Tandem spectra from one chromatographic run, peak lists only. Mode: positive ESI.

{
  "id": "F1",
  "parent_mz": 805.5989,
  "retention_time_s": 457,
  "peakList": [[143.1543, 1000], [413.2721, 25], [491.2141, 24], [743.4438, 176], [743.4777, 156], [745.4588, 151], [745.4921, 151], [745.5287, 81], [752.4632, 29], [805.6052, 666]]
}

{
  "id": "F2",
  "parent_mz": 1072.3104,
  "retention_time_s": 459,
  "peakList": [[221.0806, 8], [266.9981, 7], [281.0501, 36], [281.0659, 7], [297.0856, 21], [341.0162, 59], [355.0707, 151], [371.1039, 165], [415.0397, 17], [429.0920, 120], [445.1164, 147], [503.1036, 51], [503.1194, 38], [519.1384, 23], [593.1605, 20], [1037.2671, 122], [1037.3131, 46], [1072.3087, 1000]]
}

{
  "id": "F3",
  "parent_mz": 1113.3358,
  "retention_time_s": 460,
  "peakList": [[59.0619, 40], [59.0690, 5], [1113.3420, 1000]]
}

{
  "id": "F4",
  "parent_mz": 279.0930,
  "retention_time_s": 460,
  "peakList": [[98.9776, 1000], [149.0171, 209], [158.9942, 867], [159.0328, 736], [173.0513, 200], [201.0459, 932], [219.0503, 225], [219.0582, 253], [219.0826, 56], [219.0921, 326]]
}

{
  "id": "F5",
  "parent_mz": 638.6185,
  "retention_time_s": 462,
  "peakList": [[59.0631, 120], [102.1288, 16], [539.5413, 239], [562.5458, 50], [565.5761, 87], [638.6202, 1000]]
}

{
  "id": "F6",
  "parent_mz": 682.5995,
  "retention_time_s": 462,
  "peakList": [[83.0940, 5], [100.1140, 196], [496.2587, 6], [497.2544, 9], [497.2821, 18], [552.3058, 22], [552.3439, 9], [553.3246, 7], [553.3445, 15], [608.3900, 31], [609.3876, 31], [609.4058, 57], [664.4394, 14], [664.4667, 10], [665.4579, 183], [665.5058, 7], [682.5972, 1000]]
}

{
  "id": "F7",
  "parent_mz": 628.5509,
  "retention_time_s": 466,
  "peakList": [[59.0645, 7], [100.1100, 33], [593.8693, 81], [628.5507, 1000]]
}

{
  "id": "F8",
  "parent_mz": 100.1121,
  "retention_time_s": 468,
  "peakList": [[53.0423, 44], [55.0576, 1000], [83.0874, 743], [100.1140, 711]]
}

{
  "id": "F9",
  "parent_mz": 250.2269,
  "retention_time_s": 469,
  "peakList": [[100.1156, 181], [124.0902, 115], [166.0561, 33], [166.1351, 560], [208.1828, 515], [250.2255, 1000]]
}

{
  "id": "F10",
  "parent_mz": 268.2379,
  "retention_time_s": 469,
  "peakList": [[59.0561, 150], [73.0305, 33], [84.0812, 369], [85.0445, 72], [108.0789, 81], [126.0906, 131], [143.1510, 964], [152.1002, 208], [184.1391, 106], [209.1281, 282], [209.1663, 169], [251.1782, 62], [251.1927, 124], [268.2389, 1000]]
}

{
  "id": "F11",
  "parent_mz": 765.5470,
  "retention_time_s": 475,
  "peakList": [[102.1283, 22], [579.5327, 120], [580.5389, 1000], [666.5620, 27], [705.2815, 26], [765.5513, 903]]
}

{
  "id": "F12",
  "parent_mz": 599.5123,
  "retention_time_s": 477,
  "peakList": [[59.0658, 78], [100.1115, 41], [209.2036, 30], [599.5076, 1000]]
}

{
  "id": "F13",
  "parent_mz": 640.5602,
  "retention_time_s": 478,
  "peakList": [[100.1130, 356], [250.1781, 42], [640.5692, 1000]]
}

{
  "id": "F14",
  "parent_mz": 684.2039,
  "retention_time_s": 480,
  "peakList": [[73.0483, 8], [147.0658, 18], [207.0327, 33], [221.0846, 55], [266.9991, 30], [281.0509, 32], [295.1039, 11], [324.9892, 9], [341.0183, 209], [355.0703, 120], [400.9856, 24], [429.0887, 269], [475.0016, 9], [489.0601, 10], [684.2031, 1000]]
}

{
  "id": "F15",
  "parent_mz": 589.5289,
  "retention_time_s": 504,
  "peakList": [[59.0625, 234], [589.5333, 1000]]
}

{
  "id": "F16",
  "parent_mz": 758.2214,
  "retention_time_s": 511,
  "peakList": [[147.0641, 18], [207.0334, 15], [221.0845, 34], [266.9969, 7], [281.0517, 163], [295.1042, 8], [326.9658, 15], [341.0177, 73], [355.0715, 44], [415.0358, 47], [429.0872, 86], [503.1075, 102], [741.1888, 6], [755.8025, 6], [758.2210, 1000]]
}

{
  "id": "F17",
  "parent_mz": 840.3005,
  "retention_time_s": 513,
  "peakList": [[83.0895, 14], [100.1117, 88], [100.1221, 15], [840.3009, 1000]]
}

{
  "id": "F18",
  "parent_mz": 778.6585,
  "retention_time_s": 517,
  "peakList": [[193.0186, 40], [209.0095, 21], [221.0483, 196], [237.0432, 33], [461.2944, 80], [473.3310, 339], [489.3281, 28], [491.3329, 27], [579.5366, 57], [701.5784, 22], [713.5741, 32], [725.6145, 149], [731.5959, 26], [743.6239, 938], [760.6526, 22], [761.6348, 75], [778.6579, 1000]]
}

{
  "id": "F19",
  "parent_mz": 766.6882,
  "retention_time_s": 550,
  "peakList": [[100.1132, 159], [579.5352, 51], [580.5279, 43], [581.5419, 195], [681.6242, 893], [704.6093, 69], [731.5929, 26], [766.6950, 1000]]
}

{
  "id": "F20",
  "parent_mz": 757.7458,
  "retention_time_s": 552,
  "peakList": [[55.0571, 10], [83.0871, 28], [100.1131, 449], [337.2407, 19], [338.2443, 21], [697.5900, 54], [757.7439, 1000]]
}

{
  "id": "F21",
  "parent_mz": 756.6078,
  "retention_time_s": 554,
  "peakList": [[100.1139, 42], [337.2437, 250], [397.2985, 28], [416.3154, 11], [636.5342, 8], [696.5886, 396], [756.6083, 1000]]
}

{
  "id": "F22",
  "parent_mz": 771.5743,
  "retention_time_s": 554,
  "peakList": [[352.2148, 151], [352.2384, 29], [360.3551, 31], [431.2786, 103], [431.2919, 41], [640.5946, 16], [640.6182, 68], [640.6368, 78], [706.4713, 16], [711.5406, 99], [711.5732, 149], [753.5728, 34], [771.5809, 1000]]
}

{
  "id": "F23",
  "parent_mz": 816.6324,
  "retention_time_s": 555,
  "peakList": [[337.2445, 105], [696.5870, 248], [754.5549, 48], [756.5393, 82], [756.6087, 1000], [757.6219, 36], [765.5135, 23], [816.6300, 40]]
}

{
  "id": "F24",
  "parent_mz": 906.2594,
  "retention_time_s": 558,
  "peakList": [[207.0329, 13], [221.0844, 34], [267.0015, 10], [281.0509, 40], [295.1075, 10], [341.0179, 57], [355.0700, 126], [400.9872, 13], [415.0368, 11], [429.0899, 176], [503.1053, 14], [818.8113, 5], [906.2598, 1000]]
}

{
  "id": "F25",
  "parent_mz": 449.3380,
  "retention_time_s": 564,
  "peakList": [[59.0636, 277], [59.0739, 36], [197.0318, 19], [238.9328, 42], [328.9584, 24], [344.9582, 25], [449.3383, 1000]]
}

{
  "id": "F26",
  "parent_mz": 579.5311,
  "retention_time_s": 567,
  "peakList": [[95.0866, 1000], [111.1188, 180], [253.2469, 816]]
}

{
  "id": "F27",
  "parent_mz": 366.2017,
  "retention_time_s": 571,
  "peakList": [[88.1135, 270], [201.0396, 82], [201.0507, 87], [279.0929, 1000], [296.9132, 59], [331.9533, 44], [366.1997, 209]]
}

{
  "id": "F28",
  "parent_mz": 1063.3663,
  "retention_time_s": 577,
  "peakList": [[100.1116, 76], [100.1224, 14], [101.1184, 7], [963.7355, 66], [963.7644, 27], [964.7379, 22], [1063.3639, 1000]]
}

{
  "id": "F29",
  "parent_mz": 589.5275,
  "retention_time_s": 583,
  "peakList": [[59.0621, 145], [589.5344, 1000]]
}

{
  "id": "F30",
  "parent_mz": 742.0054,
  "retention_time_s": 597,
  "peakList": [[576.8453, 12], [577.8524, 293], [659.9312, 118], [742.0093, 1000]]
}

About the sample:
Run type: standard
Method: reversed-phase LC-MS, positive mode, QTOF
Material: lipid standards
Project: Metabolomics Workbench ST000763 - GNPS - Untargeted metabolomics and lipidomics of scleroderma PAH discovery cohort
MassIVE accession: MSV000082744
